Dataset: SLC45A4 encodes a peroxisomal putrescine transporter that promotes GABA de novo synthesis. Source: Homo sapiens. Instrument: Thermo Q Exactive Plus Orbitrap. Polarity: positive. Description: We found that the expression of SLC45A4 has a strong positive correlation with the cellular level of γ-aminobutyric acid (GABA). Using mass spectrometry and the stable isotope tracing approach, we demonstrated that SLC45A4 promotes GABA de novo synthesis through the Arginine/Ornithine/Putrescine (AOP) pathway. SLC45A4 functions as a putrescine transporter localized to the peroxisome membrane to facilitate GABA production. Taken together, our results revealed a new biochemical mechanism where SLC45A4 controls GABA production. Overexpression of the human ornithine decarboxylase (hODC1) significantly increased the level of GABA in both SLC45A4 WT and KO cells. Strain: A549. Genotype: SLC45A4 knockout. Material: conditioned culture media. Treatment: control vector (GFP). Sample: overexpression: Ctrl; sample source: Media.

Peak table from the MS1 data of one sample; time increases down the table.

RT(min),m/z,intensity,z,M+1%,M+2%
18.20,269.979,3.8e4,-,-,-
18.24,214.253,4.9e4,-,-,-
18.29,368.425,8.1e4,-,-,-
18.29,610.184,6.7e4,-,-,-
18.29,216.979,4.5e4,-,-,-
18.33,197.128,3.7e4,-,-,-
18.34,663.453,1.3e5,-,-,-
18.35,682.487,4.8e4,-,-,-
18.39,721.506,1.3e5,1,54,-
18.39,664.457,6.8e4,-,-,-
18.39,299.110,1.0e5,-,-,-
18.43,684.203,1.4e5,1,60,49
18.47,205.147,3.8e4,-,-,-
18.52,624.236,3.9e4,-,-,-
18.59,390.046,3.9e4,-,-,-
18.60,628.374,6.9e4,1,46,-
18.61,760.220,9.5e4,-,-,-
18.66,758.221,1.7e5,-,-,-
18.68,759.222,1.3e5,-,-,-
18.68,761.220,4.8e4,-,-,-
18.69,123.117,4.1e4,-,-,-
18.71,237.159,5.8e4,-,-,-
18.74,698.255,1.5e5,1,66,47
18.74,287.100,1.1e5,-,-,-
18.75,142.123,3.8e4,-,-,-
18.76,284.295,6.3e4,-,-,-
18.78,257.190,4.9e4,-,-,-
18.78,191.164,3.8e4,-,-,-
18.82,216.099,4.1e4,-,-,-
18.86,276.196,3.7e4,-,-,-
18.88,243.064,7.9e4,-,-,-
18.88,834.239,6.0e4,-,-,-
18.88,357.096,4.7e4,-,-,-
18.88,284.185,4.5e4,-,-,-
18.88,832.240,9.7e4,-,-,-
18.88,326.196,4.5e4,-,-,-
18.89,247.154,3.9e4,-,-,-
18.89,151.123,3.9e4,-,-,-
18.91,833.241,7.5e4,-,-,-
18.91,302.090,4.7e4,-,-,-
18.91,126.092,3.8e4,-,-,-
18.92,306.264,5.0e4,-,-,-
18.92,250.180,4.0e4,-,-,-
18.93,182.190,1.3e5,-,-,-
18.93,470.155,4.1e4,-,-,-
18.93,179.128,3.8e4,-,-,-
18.99,294.206,1.2e5,-,-,-
19.01,144.175,7.9e4,-,-,-
19.01,253.191,4.1e4,-,-,-
19.03,272.258,3.9e4,-,-,-
19.04,240.087,6.5e4,-,-,-
19.04,774.272,4.5e4,-,-,-
19.04,772.273,7.9e4,-,-,-
19.04,180.982,4.9e4,-,-,-
19.05,386.074,4.6e4,-,-,-
19.08,773.274,5.9e4,-,-,-
19.08,647.459,3.7e4,-,-,-
19.14,386.094,5.1e4,-,-,-
19.14,214.036,4.7e4,-,-,-
19.16,289.293,3.8e4,-,-,-
19.19,396.128,5.1e4,-,-,-
19.19,195.149,4.5e4,-,-,-
19.20,381.117,4.1e4,-,-,-
19.20,84.056,3.8e4,-,-,-
19.23,103.087,9.9e4,-,-,-
19.23,195.113,9.4e4,-,-,-
19.23,210.041,9.2e4,-,-,-
19.23,226.055,7.4e4,-,-,-
19.23,160.062,1.4e5,-,-,-
19.24,115.095,6.2e4,-,-,-
19.24,256.263,9.7e4,-,-,-
19.24,368.064,4.3e4,-,-,-
19.27,199.073,9.3e4,-,-,-
19.29,217.083,5.1e4,-,-,-
19.29,219.174,4.1e4,-,-,-
19.34,200.057,5.1e4,-,-,-
19.36,241.095,7.1e4,-,-,-
19.39,274.274,7.9e4,-,-,-
19.46,344.207,4.7e4,-,-,-
19.47,325.212,4.0e4,-,-,-
19.48,214.984,1.0e5,-,-,-
19.54,173.078,1.6e5,-,-,-
19.62,198.062,4.9e4,-,-,-
19.67,179.056,3.9e4,-,-,-
19.68,138.030,1.2e5,-,-,-
19.68,158.056,6.0e4,-,-,-
19.68,309.217,3.9e4,-,-,-
19.68,210.185,3.9e4,-,-,-
19.76,551.632,4.3e4,-,-,-
19.78,179.127,3.9e4,-,-,-
19.79,232.066,4.5e4,-,-,-
19.83,550.629,9.0e4,-,-,-
19.93,178.134,1.9e5,-,-,-
19.98,103.131,9.3e4,-,-,-
20.01,183.051,6.0e4,-,-,-
20.03,628.382,4.7e4,-,-,-
20.06,116.144,1.9e5,-,-,-
20.16,129.077,1.2e5,-,-,-
20.19,149.084,4.1e4,-,-,-
20.26,250.058,6.0e4,-,-,-
20.31,143.118,9.0e4,-,-,-
20.32,183.160,4.2e4,-,-,-
20.35,113.054,4.1e4,-,-,-
20.49,89.116,1.3e5,-,-,-
20.54,102.067,1.8e5,-,-,-
20.69,89.054,6.1e4,-,-,-
20.74,158.154,1.7e5,-,-,-
21.18,93.022,3.8e4,-,-,-
21.19,252.171,7.6e4,-,-,-
21.35,119.126,5.6e4,-,-,-
21.47,721.507,4.8e4,-,-,-
21.53,155.087,4.6e4,-,-,-
21.54,457.304,4.0e4,-,-,-
21.54,177.143,3.9e4,-,-,-
21.55,153.090,1.5e5,-,-,-
21.55,255.120,1.2e5,-,-,-
21.55,236.125,1.0e5,-,-,-
21.56,254.136,1.1e5,-,-,-
21.56,179.035,4.0e4,-,-,-
21.58,117.114,2.0e5,-,-,-
21.58,180.109,9.6e4,-,-,-
21.60,227.187,1.1e5,-,-,-
21.60,297.202,3.9e4,-,-,-
21.62,253.175,1.3e5,-,-,-
